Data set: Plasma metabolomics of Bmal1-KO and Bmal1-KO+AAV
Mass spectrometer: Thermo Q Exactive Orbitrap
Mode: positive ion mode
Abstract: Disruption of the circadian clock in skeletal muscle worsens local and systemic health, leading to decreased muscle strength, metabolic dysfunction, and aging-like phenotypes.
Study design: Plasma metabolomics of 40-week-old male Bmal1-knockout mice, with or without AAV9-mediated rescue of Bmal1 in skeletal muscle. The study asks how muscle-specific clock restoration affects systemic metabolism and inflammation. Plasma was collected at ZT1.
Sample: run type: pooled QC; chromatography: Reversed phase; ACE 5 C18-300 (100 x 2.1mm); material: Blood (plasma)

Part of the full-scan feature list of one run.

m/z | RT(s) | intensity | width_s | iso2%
259.190 | 804 | 5.0e5 | 3 | -
129.054 | 804 | 4.0e5 | 3 | -
267.171 | 805 | 5.0e5 | 3 | -
111.039 | 806 | 1.2e6 | 155 | -
269.258 | 806 | 5.4e5 | 4 | -
195.101 | 812 | 1.4e7 | 3 | 1
167.070 | 812 | 1.8e6 | 3 | -
149.023 | 820 | 5.0e5 | 4 | -
199.169 | 823 | 1.9e6 | 5 | 1
181.158 | 823 | 6.2e5 | 4 | -
399.248 | 824 | 1.5e6 | 3 | 3
398.760 | 829 | 4.0e5 | 102 | -
204.138 | 838 | 1.3e6 | 3 | -
243.135 | 842 | 1.1e6 | 3 | -
238.179 | 842 | 1.6e6 | 3 | 1
151.075 | 842 | 6.2e5 | 3 | -
221.153 | 843 | 5.6e6 | 3 | 1
165.090 | 843 | 2.1e6 | 3 | -
556.440 | 849 | 4.1e5 | 4 | 8
512.414 | 852 | 7.4e5 | 4 | -
468.388 | 856 | 9.3e5 | 4 | 5
294.205 | 858 | 8.7e5 | 3 | -
221.116 | 859 | 4.7e5 | 3 | -
235.168 | 859 | 1.9e6 | 3 | 1
213.184 | 860 | 5.6e5 | 5 | -
424.362 | 860 | 1.0e6 | 4 | 5
219.174 | 865 | 8.4e5 | 4 | -
380.336 | 865 | 9.3e5 | 3 | 4
89.507 | 866 | 4.3e5 | 6 | -
336.309 | 870 | 4.2e5 | 4 | 3
151.096 | 870 | 4.1e5 | 4 | -
89.507 | 870 | 4.5e5 | 3 | -
89.507 | 874 | 5.4e5 | 4 | -
227.200 | 875 | 5.8e5 | 5 | -
89.507 | 876 | 5.1e5 | 1 | -
89.507 | 878 | 5.5e5 | 4 | -
89.507 | 882 | 5.8e5 | 2 | -
163.075 | 882 | 5.6e5 | 7 | -
89.507 | 884 | 6.1e5 | 2 | -
526.430 | 885 | 7.2e5 | 5 | -
758.567 | 887 | 3.0e7 | 144 | 13
756.552 | 887 | 1.5e6 | 81 | -
806.566 | 887 | 9.9e5 | 149 | -
834.597 | 887 | 5.2e5 | 99 | -
784.582 | 887 | 6.1e6 | 125 | -
406.747 | 887 | 7.3e5 | 85 | -
89.507 | 887 | 6.8e5 | 2 | -
369.350 | 888 | 4.9e6 | 75 | 4
89.507 | 889 | 6.9e5 | 2 | -
482.403 | 889 | 1.3e6 | 5 | -
313.142 | 889 | 1.4e6 | 3 | 3
279.158 | 890 | 2.7e6 | 5 | 2
149.023 | 890 | 2.4e6 | 5 | -
89.507 | 890 | 7.1e5 | 2 | -
205.085 | 890 | 1.4e6 | 3 | -
89.507 | 892 | 7.0e5 | 2 | -
438.377 | 893 | 1.7e6 | 5 | -
439.381 | 894 | 4.8e5 | 5 | -
89.507 | 894 | 7.7e5 | 2 | -
84.064 | 897 | 4.2e5 | 167 | -
395.354 | 898 | 4.2e5 | 5 | -
377.325 | 898 | 5.8e5 | 5 | -
394.351 | 899 | 1.8e6 | 5 | -
89.507 | 901 | 8.0e5 | 2 | -
89.507 | 902 | 7.9e5 | 2 | -
350.325 | 903 | 1.2e6 | 5 | 3
151.096 | 903 | 8.2e5 | 5 | -
89.507 | 905 | 8.0e5 | 4 | -
199.169 | 909 | 1.4e6 | 3 | -
111.117 | 909 | 8.0e5 | 3 | -
89.507 | 910 | 7.5e5 | 2 | -
89.507 | 913 | 7.9e5 | 1 | -
89.507 | 914 | 8.2e5 | 1 | -
144.982 | 915 | 4.0e5 | 128 | -
182.985 | 915 | 8.4e5 | 94 | -
110.522 | 916 | 7.0e5 | 91 | -
98.512 | 916 | 2.8e6 | 97 | -
110.020 | 917 | 8.0e6 | 94 | -
89.507 | 917 | 8.1e5 | 3 | -
109.022 | 917 | 5.3e5 | 74 | -
89.507 | 918 | 7.2e5 | 1 | -
89.507 | 920 | 7.7e5 | 2 | -
89.507 | 922 | 8.0e5 | 4 | -
452.393 | 926 | 6.8e5 | 7 | -
780.549 | 928 | 1.9e6 | 171 | -
703.572 | 928 | 5.1e5 | 54 | -
89.507 | 929 | 6.8e5 | 2 | -
408.367 | 930 | 1.0e6 | 7 | 4
89.507 | 932 | 6.9e5 | 4 | -
89.507 | 936 | 7.2e5 | 2 | -
364.341 | 936 | 6.8e5 | 7 | 4
151.096 | 937 | 5.0e5 | 8 | -
89.507 | 939 | 6.3e5 | 3 | -
371.314 | 939 | 5.4e5 | 9 | -
89.507 | 945 | 6.0e5 | 2 | -
89.507 | 950 | 5.4e5 | 3 | -
89.507 | 956 | 5.2e5 | 4 | -
782.566 | 961 | 5.5e6 | 81 | -
783.570 | 963 | 2.7e6 | 81 | -
89.507 | 965 | 4.9e5 | 5 | -
